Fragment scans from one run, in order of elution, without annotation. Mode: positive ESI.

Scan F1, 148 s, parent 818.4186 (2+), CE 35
665.773   14%
679.980   57%
722.575   17%
736.614   77%
777.792   40%
778.434   19%
786.570   100%
1065.425   18%
1164.510   43%
1165.540   19%

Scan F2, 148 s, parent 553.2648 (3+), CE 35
481.288   18%
533.784   19%
541.874   36%
575.462   39%
621.943   30%
632.027   50%
676.568   29%
690.578   100%
701.626   22%
733.122   25%

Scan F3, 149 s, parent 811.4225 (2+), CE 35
666.181   9%
680.215   41%
681.020   14%
722.841   14%
736.946   100%
737.896   7%
788.514   19%
793.526   7%
1164.581   8%
1165.551   14%

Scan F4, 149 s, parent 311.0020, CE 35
204.011   8%
204.983   14%
245.085   31%
246.071   11%
247.068   60%
248.221   8%
267.927   13%
268.939   37%
282.275   17%
283.102   100%

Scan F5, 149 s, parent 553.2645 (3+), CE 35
451.479   20%
533.421   21%
538.542   22%
541.967   55%
575.477   36%
621.755   20%
631.963   54%
676.556   36%
690.507   100%
733.027   27%

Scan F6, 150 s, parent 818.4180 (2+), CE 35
679.994   48%
736.521   74%
744.505   19%
778.094   47%
786.614   100%
787.525   16%
801.225   16%
1065.342   16%
1164.484   37%
1165.462   22%

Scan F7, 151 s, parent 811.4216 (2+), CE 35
666.481   14%
680.406   54%
722.974   14%
736.323   13%
736.986   100%
788.486   21%
793.630   10%
1066.521   8%
1164.501   8%
1165.564   18%

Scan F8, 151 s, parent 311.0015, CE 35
203.024   7%
205.107   14%
210.168   8%
245.083   30%
246.122   10%
247.063   58%
267.982   12%
269.024   37%
282.259   13%
283.042   100%

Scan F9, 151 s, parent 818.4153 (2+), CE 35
665.965   15%
680.045   56%
736.486   75%
744.625   14%
777.988   60%
786.569   100%
801.088   22%
1065.381   16%
1164.497   42%
1165.618   17%

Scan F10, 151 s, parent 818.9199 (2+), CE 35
666.003   33%
679.987   87%
736.318   52%
737.094   57%
777.869   71%
778.645   33%
786.428   96%
787.051   100%
1164.520   70%
1165.554   36%

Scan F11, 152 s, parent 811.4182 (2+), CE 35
666.302   9%
680.402   46%
722.773   8%
736.953   100%
788.473   20%
793.697   10%
1066.565   8%
1164.606   8%
1165.588   13%
1222.537   6%

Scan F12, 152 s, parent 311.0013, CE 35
203.006   7%
205.011   13%
245.086   34%
246.125   11%
247.027   56%
248.022   7%
268.013   16%
268.949   32%
282.249   13%
283.108   100%

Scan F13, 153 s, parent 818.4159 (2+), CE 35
666.041   14%
680.014   46%
736.306   33%
736.949   24%
777.739   24%
786.590   100%
801.030   14%
1164.466   36%
1165.631   18%
1221.483   14%

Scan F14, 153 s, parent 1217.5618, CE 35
538.147   44%
1070.727   100%

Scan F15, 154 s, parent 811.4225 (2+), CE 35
666.179   14%
680.207   63%
680.971   17%
722.804   17%
736.478   60%
737.095   100%
788.367   30%
1066.480   8%
1164.542   12%
1165.518   21%

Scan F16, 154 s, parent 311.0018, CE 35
203.072   7%
204.983   10%
245.040   26%
246.207   12%
247.063   49%
248.154   8%
267.929   11%
268.920   35%
282.086   13%
283.025   100%

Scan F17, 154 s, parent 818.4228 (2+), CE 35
666.133   18%
680.003   80%
736.364   49%
736.967   17%
744.187   19%
777.803   46%
786.592   100%
801.107   22%
1065.500   24%
1164.539   44%

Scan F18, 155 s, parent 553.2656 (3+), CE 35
481.155   30%
538.474   41%
541.869   53%
575.496   50%
632.060   76%
676.545   38%
690.313   100%
691.036   62%
701.561   51%
733.129   44%

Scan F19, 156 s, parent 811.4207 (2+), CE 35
666.223   21%
680.246   63%
680.892   16%
723.178   20%
736.777   100%
737.490   38%
788.463   33%
793.752   12%
1066.461   10%
1165.521   23%

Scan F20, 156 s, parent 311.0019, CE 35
204.028   7%
205.090   11%
245.054   31%
246.125   10%
247.052   61%
248.153   10%
268.047   13%
268.962   36%
282.254   13%
283.002   100%

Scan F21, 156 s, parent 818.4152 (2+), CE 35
680.035   52%
736.504   88%
744.483   24%
777.958   67%
786.587   100%
801.054   26%
1065.495   19%
1164.479   48%
1165.564   22%
1221.450   18%

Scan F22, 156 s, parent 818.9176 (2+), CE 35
665.983   14%
680.091   48%
736.523   61%
777.834   32%
778.509   22%
786.697   100%
801.136   15%
1065.428   12%
1164.553   34%
1165.520   20%

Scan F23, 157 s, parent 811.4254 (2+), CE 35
666.204   16%
680.261   51%
680.968   16%
722.817   12%
736.791   100%
737.464   37%
788.402   19%
1066.532   9%
1164.583   9%
1165.527   21%

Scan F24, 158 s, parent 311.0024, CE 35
202.995   7%
205.055   16%
209.071   7%
245.064   27%
246.056   9%
247.056   56%
248.042   8%
267.974   11%
268.967   36%
282.925   100%

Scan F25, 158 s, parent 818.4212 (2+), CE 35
665.922   17%
680.050   66%
736.520   86%
744.278   15%
777.890   45%
786.598   100%
1065.510   15%
1164.443   53%
1165.628   19%
1221.552   18%

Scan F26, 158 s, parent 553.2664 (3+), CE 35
456.974   19%
541.793   32%
575.452   32%
621.735   16%
632.031   40%
676.541   28%
681.666   14%
690.537   100%
701.575   25%
733.113   19%

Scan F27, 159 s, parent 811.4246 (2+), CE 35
666.452   15%
680.432   64%
723.047   14%
736.816   100%
737.541   34%
788.547   24%
793.686   10%
1164.424   8%
1165.464   20%
1166.455   8%

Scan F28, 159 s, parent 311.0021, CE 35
205.002   16%
210.256   6%
245.026   32%
246.009   10%
247.023   60%
248.153   9%
268.008   15%
269.035   37%
282.105   13%
282.982   100%

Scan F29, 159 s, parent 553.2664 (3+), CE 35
425.744   17%
457.216   23%
533.692   17%
541.782   30%
575.458   27%
622.011   25%
631.984   58%
690.576   100%
701.566   29%
733.032   26%

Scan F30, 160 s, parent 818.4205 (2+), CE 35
679.761   26%
680.479   27%
736.222   43%
736.985   31%
777.799   37%
778.524   28%
786.659   100%
801.013   19%
1164.449   43%
1165.447   22%

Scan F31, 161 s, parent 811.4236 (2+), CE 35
666.140   11%
680.251   41%
681.026   15%
722.961   11%
736.813   100%
737.550   25%
788.504   22%
793.988   9%
1066.449   8%
1165.525   16%

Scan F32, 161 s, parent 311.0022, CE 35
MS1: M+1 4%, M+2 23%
203.095   7%
205.140   16%
245.070   28%
246.086   11%
247.005   62%
248.020   9%
268.020   13%
268.971   33%
282.013   11%
283.001   100%

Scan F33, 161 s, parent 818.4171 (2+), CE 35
665.809   14%
679.969   59%
736.456   66%
777.985   53%
786.560   100%
800.691   10%
1065.462   15%
1164.483   38%
1165.443   16%
1221.507   18%

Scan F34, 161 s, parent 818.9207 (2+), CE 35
680.108   56%
722.610   16%
736.544   71%
777.766   38%
778.502   22%
786.654   100%
801.630   16%
1065.496   17%
1164.547   43%
1165.563   22%

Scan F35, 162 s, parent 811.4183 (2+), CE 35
666.215   11%
680.200   45%
681.010   14%
722.770   14%
736.746   100%
737.451   28%
788.450   20%
794.042   7%
1164.538   8%
1165.530   16%

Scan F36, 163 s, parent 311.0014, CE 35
203.992   8%
205.080   13%
245.059   29%
246.060   9%
247.014   65%
248.049   9%
267.983   11%
268.954   37%
282.030   9%
283.006   100%

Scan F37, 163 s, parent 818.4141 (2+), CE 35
679.998   65%
736.539   49%
777.842   40%
778.508   13%
786.606   100%
801.167   18%
1065.497   15%
1164.508   34%
1165.629   18%
1221.464   17%

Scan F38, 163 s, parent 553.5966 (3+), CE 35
527.731   32%
533.571   27%
541.864   32%
547.429   25%
575.422   44%
631.995   55%
676.448   39%
690.541   100%
732.997   26%
747.008   26%

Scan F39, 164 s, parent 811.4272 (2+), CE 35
666.194   14%
680.212   52%
680.972   20%
722.763   12%
736.764   100%
737.451   35%
788.498   22%
1164.584   10%
1165.581   22%
1222.518   10%

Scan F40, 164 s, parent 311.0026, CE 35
204.965   15%
210.146   7%
245.106   34%
246.140   13%
247.092   67%
248.129   9%
267.923   11%
269.002   34%
282.137   15%
282.990   100%

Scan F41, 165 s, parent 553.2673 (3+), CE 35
541.852   36%
547.322   24%
621.977   31%
631.715   46%
632.508   32%
676.565   37%
690.581   100%
691.470   23%
701.617   27%
733.119   27%

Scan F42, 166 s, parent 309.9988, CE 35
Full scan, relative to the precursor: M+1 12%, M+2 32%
177.034   5%
202.035   9%
204.033   24%
208.108   6%
209.153   7%
244.174   39%
246.157   63%
247.094   9%
267.962   60%
282.011   100%

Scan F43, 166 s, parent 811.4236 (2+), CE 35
666.180   11%
679.992   18%
680.657   33%
723.092   13%
736.955   100%
788.538   17%
794.061   7%
1164.436   7%
1165.458   16%
1222.557   7%

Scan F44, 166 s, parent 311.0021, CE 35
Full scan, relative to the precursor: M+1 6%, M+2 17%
203.980   8%
204.979   13%
245.095   36%
246.191   10%
247.097   58%
248.103   8%
267.902   11%
269.002   37%
282.157   13%
283.030   100%

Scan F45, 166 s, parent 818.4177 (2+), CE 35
666.046   15%
680.015   36%
736.546   59%
744.436   14%
777.949   60%
786.596   100%
800.792   11%
1065.433   20%
1164.480   42%
1165.581   15%

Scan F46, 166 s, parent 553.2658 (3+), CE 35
457.015   32%
533.714   33%
541.775   50%
575.480   56%
621.971   31%
631.972   92%
676.563   53%
690.298   100%
691.046   74%
733.200   37%

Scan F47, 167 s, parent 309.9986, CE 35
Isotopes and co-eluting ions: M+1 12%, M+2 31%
177.058   5%
201.978   10%
203.993   19%
208.054   5%
209.058   6%
244.041   30%
246.033   60%
247.058   9%
267.953   43%
282.014   100%

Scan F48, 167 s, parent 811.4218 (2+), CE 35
666.220   14%
680.228   52%
680.965   15%
722.779   13%
736.780   100%
737.503   34%
788.589   22%
793.556   12%
1165.546   20%
1222.590   10%

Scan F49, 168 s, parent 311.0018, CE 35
204.019   8%
205.003   16%
245.068   32%
246.093   8%
247.080   64%
248.172   9%
267.899   12%
268.962   43%
282.139   11%
283.016   100%

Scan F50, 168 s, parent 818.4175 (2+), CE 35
679.861   30%
680.649   30%
736.238   49%
737.074   31%
777.757   36%
778.562   18%
786.649   100%
1065.402   18%
1164.446   38%
1165.537   22%

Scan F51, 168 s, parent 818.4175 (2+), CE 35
679.999   75%
722.543   29%
736.498   100%
778.016   47%
786.502   93%
801.080   19%
1065.520   17%
1164.544   56%
1165.618   17%
1221.417   16%

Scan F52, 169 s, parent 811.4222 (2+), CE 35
666.171   12%
679.752   13%
680.486   59%
722.840   14%
736.774   100%
737.471   42%
788.574   26%
1164.523   9%
1165.538   20%
1222.465   10%

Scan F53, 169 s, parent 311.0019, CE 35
204.002   7%
204.985   17%
245.053   31%
246.158   14%
247.042   57%
248.150   9%
267.943   12%
268.978   36%
282.010   9%
283.099   100%

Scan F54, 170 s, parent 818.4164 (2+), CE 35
679.773   45%
680.391   22%
736.293   58%
736.911   21%
777.780   39%
786.556   100%
801.057   20%
1065.411   19%
1164.438   41%
1165.523   23%

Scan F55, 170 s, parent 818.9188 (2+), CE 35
665.950   36%
680.068   96%
736.213   76%
736.939   88%
744.515   35%
777.812   56%
778.568   41%
786.412   100%
787.074   82%
1164.498   74%

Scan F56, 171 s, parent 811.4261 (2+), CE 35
666.392   11%
680.256   52%
681.056   15%
722.803   13%
736.816   100%
737.553   26%
788.552   23%
1066.490   9%
1164.525   8%
1165.542   19%

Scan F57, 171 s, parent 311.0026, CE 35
204.979   15%
210.193   7%
245.058   28%
246.172   11%
247.091   54%
248.140   9%
268.049   12%
268.985   32%
282.073   12%
283.087   100%

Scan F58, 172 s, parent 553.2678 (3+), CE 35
533.428   19%
542.167   24%
575.428   32%
621.896   24%
632.020   55%
676.517   31%
690.564   100%
701.578   24%
733.147   29%
747.023   19%

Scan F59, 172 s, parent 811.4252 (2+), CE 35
666.172   13%
680.240   53%
680.973   19%
722.819   12%
736.751   100%
737.453   42%
788.593   28%
793.739   16%
1165.627   18%
1222.474   10%

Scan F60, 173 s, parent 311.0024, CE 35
202.942   7%
205.070   15%
245.108   34%
246.116   10%
247.059   57%
248.035   9%
267.980   11%
268.988   37%
282.017   9%
283.023   100%

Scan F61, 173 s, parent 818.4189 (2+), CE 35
666.095   16%
679.980   52%
736.537   88%
778.124   35%
786.604   100%
801.168   17%
1065.467   16%
1164.451   34%
1165.514   19%
1221.530   15%

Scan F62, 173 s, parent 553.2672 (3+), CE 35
425.926   25%
456.974   25%
532.248   23%
541.932   48%
575.503   45%
622.515   22%
632.021   47%
676.509   39%
690.478   100%
701.547   23%

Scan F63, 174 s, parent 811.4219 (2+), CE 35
666.590   11%
680.347   56%
722.943   16%
736.306   13%
736.997   100%
737.888   6%
788.548   23%
1164.633   7%
1165.610   20%
1222.443   8%

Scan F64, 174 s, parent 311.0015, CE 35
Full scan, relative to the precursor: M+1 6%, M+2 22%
203.009   8%
204.987   15%
244.984   32%
246.208   11%
247.044   56%
248.146   9%
267.945   12%
268.935   33%
282.025   8%
283.018   100%

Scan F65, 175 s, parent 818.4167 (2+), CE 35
665.992   18%
680.007   37%
736.575   53%
744.356   17%
777.766   40%
786.557   100%
801.160   13%
1065.531   13%
1164.525   30%
1165.609   20%

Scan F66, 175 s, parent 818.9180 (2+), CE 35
679.807   27%
680.479   27%
736.267   41%
736.983   30%
777.867   25%
778.658   26%
786.695   100%
1065.434   12%
1164.458   34%
1165.492   18%

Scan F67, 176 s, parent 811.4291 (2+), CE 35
666.180   14%
680.230   52%
681.004   20%
722.947   19%
736.720   100%
737.434   40%
788.364   18%
793.614   19%
1164.426   11%
1165.524   22%

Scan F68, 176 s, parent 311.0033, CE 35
203.078   8%
205.121   13%
245.060   30%
246.013   9%
247.042   59%
248.131   8%
268.021   15%
268.972   39%
282.263   10%
283.026   100%

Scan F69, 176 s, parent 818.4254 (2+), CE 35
679.991   64%
736.531   77%
744.153   14%
777.834   49%
786.599   100%
801.062   20%
1065.384   21%
1164.536   45%
1165.507   19%
1221.498   20%

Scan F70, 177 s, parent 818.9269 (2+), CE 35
680.055   85%
736.310   75%
737.143   48%
777.805   53%
778.543   37%
786.386   100%
787.085   88%
801.196   30%
1164.546   69%
1165.487   29%

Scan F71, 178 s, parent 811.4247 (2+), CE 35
666.406   11%
680.410   59%
722.936   17%
736.928   100%
788.341   15%
789.036   9%
793.850   10%
1066.392   6%
1165.502   16%
1222.547   8%

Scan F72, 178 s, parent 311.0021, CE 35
202.975   9%
204.953   17%
245.075   28%
246.121   11%
247.095   57%
248.111   7%
267.959   13%
268.918   35%
282.012   9%
282.983   100%

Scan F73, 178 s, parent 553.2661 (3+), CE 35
426.022   45%
457.200   39%
541.715   56%
575.526   71%
631.942   94%
676.496   60%
690.275   100%
690.892   78%
701.616   48%
733.118   57%

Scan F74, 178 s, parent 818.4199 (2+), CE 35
665.977   16%
680.061   57%
722.580   16%
736.553   70%
777.810   33%
778.644   20%
786.650   100%
801.034   18%
1164.535   42%
1165.527   24%

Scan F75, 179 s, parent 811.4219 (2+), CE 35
666.191   11%
680.333   58%
723.035   13%
736.830   100%
737.525   22%
788.506   20%
793.660   9%
1066.540   8%
1165.506   17%
1222.444   8%

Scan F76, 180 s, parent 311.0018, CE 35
203.974   9%
204.952   14%
245.081   32%
246.138   13%
247.095   66%
248.158   10%
267.901   12%
268.951   32%
282.155   14%
283.023   100%

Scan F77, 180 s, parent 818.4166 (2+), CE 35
665.982   21%
679.973   57%
722.565   17%
736.335   52%
736.997   19%
777.783   46%
786.596   100%
1065.430   17%
1164.438   43%
1165.470   18%

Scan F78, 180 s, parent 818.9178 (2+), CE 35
680.111   48%
736.266   54%
737.031   41%
778.022   47%
786.618   100%
801.485   16%
1065.508   16%
1164.473   44%
1165.495   28%
1221.534   16%

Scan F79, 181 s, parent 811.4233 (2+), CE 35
666.375   16%
680.217   51%
680.971   17%
722.979   21%
736.780   100%
737.479   37%
788.367   21%
793.693   11%
1164.439   8%
1165.497   21%

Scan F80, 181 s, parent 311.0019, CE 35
204.024   7%
205.011   13%
245.120   33%
246.096   12%
247.094   64%
248.151   9%
267.956   12%
268.970   36%
282.188   15%
283.036   100%

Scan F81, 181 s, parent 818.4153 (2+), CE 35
666.259   23%
680.054   57%
722.427   23%
736.293   40%
736.941   27%
777.855   47%
786.594   100%
801.087   21%
1164.528   48%
1165.650   25%

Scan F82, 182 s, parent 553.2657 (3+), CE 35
425.879   26%
538.428   21%
541.814   30%
575.578   39%
621.974   28%
631.941   58%
676.591   21%
681.638   31%
690.553   100%
701.518   35%

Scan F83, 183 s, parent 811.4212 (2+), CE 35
666.181   16%
680.244   48%
680.980   14%
722.813   12%
736.794   100%
737.482   36%
788.316   19%
793.687   10%
1165.560   20%
1222.424   12%

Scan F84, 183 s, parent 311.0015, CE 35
205.010   14%
210.192   8%
245.086   29%
246.130   11%
247.053   59%
248.125   8%
267.940   12%
269.015   39%
282.081   10%
283.021   100%

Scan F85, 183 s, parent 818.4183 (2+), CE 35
666.088   28%
680.131   100%
736.587   94%
778.186   61%
786.438   83%
787.044   93%
801.123   26%
1065.499   28%
1164.438   64%
1165.507   32%

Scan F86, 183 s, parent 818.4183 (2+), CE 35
680.029   61%
722.569   12%
736.562   62%
777.977   44%
786.602   100%
994.426   13%
1065.458   18%
1164.532   43%
1165.656   19%
1221.552   15%

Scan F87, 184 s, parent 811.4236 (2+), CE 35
666.291   15%
680.237   53%
680.979   16%
722.761   11%
736.756   100%
737.458   35%
788.515   26%
793.899   15%
1164.485   9%
1165.516   20%

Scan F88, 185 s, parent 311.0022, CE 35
204.009   8%
204.941   15%
245.048   30%
246.133   10%
247.086   63%
248.142   9%
267.920   12%
268.923   37%
282.160   13%
282.982   100%

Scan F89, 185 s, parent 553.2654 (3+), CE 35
426.026   30%
457.185   37%
529.500   29%
533.570   29%
541.924   54%
575.274   43%
632.007   82%
676.331   34%
690.275   100%
690.990   74%

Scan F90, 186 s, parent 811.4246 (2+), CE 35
666.150   9%
680.468   45%
722.744   13%
736.485   28%
737.091   100%
788.319   19%
793.625   9%
1066.527   8%
1164.737   9%
1165.591   17%

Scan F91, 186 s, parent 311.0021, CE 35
203.083   8%
205.051   16%
244.938   34%
245.999   13%
247.044   73%
248.174   9%
267.906   11%
268.906   40%
282.276   22%
283.090   100%

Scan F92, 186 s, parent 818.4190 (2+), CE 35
679.819   43%
680.420   38%
736.506   100%
777.844   45%
786.453   80%
787.106   58%
801.103   22%
1065.488   22%
1164.488   53%
1165.524   29%

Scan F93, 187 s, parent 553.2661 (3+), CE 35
425.997   22%
457.246   22%
541.605   23%
542.228   28%
575.520   36%
621.963   29%
632.021   66%
676.550   42%
690.560   100%
701.467   22%

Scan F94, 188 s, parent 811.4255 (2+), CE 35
666.359   13%
680.178   40%
680.923   13%
722.738   10%
736.893   100%
788.544   18%
794.134   6%
1164.475   7%
1165.507   16%
1222.552   7%

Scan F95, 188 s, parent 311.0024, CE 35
202.982   8%
205.090   15%
245.047   30%
246.084   9%
247.059   59%
248.026   8%
267.910   11%
269.001   37%
282.174   14%
283.074   100%

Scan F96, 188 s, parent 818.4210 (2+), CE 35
666.037   18%
680.015   59%
736.550   74%
744.407   18%
777.997   60%
786.612   100%
801.063   19%
1065.446   18%
1164.466   52%
1165.518   20%

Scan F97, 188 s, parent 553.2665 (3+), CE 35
425.900   29%
541.709   37%
575.223   31%
622.006   37%
632.056   100%
676.978   34%
690.248   84%
690.891   66%
701.554   34%
733.020   35%

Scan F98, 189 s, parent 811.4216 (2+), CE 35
666.111   9%
680.240   41%
680.989   12%
722.912   18%
736.453   20%
737.075   100%
788.292   14%
793.595   11%
1164.485   7%
1165.522   14%

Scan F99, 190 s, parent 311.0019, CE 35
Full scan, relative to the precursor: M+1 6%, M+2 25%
204.043   7%
205.111   16%
245.062   32%
246.101   8%
247.063   62%
248.090   9%
267.976   13%
269.079   37%
282.002   9%
283.041   100%

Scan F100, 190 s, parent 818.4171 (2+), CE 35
666.046   21%
680.026   60%
736.496   74%
777.846   45%
786.577   100%
801.139   23%
1065.475   19%
1164.529   49%
1165.583   17%
1221.473   17%

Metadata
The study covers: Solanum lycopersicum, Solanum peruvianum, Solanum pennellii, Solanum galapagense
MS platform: LTQ-FT (Thermo Fisher Scientific)
This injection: cultivar: LA1408; tissue: fruit; organism: Solanum galapagense
Data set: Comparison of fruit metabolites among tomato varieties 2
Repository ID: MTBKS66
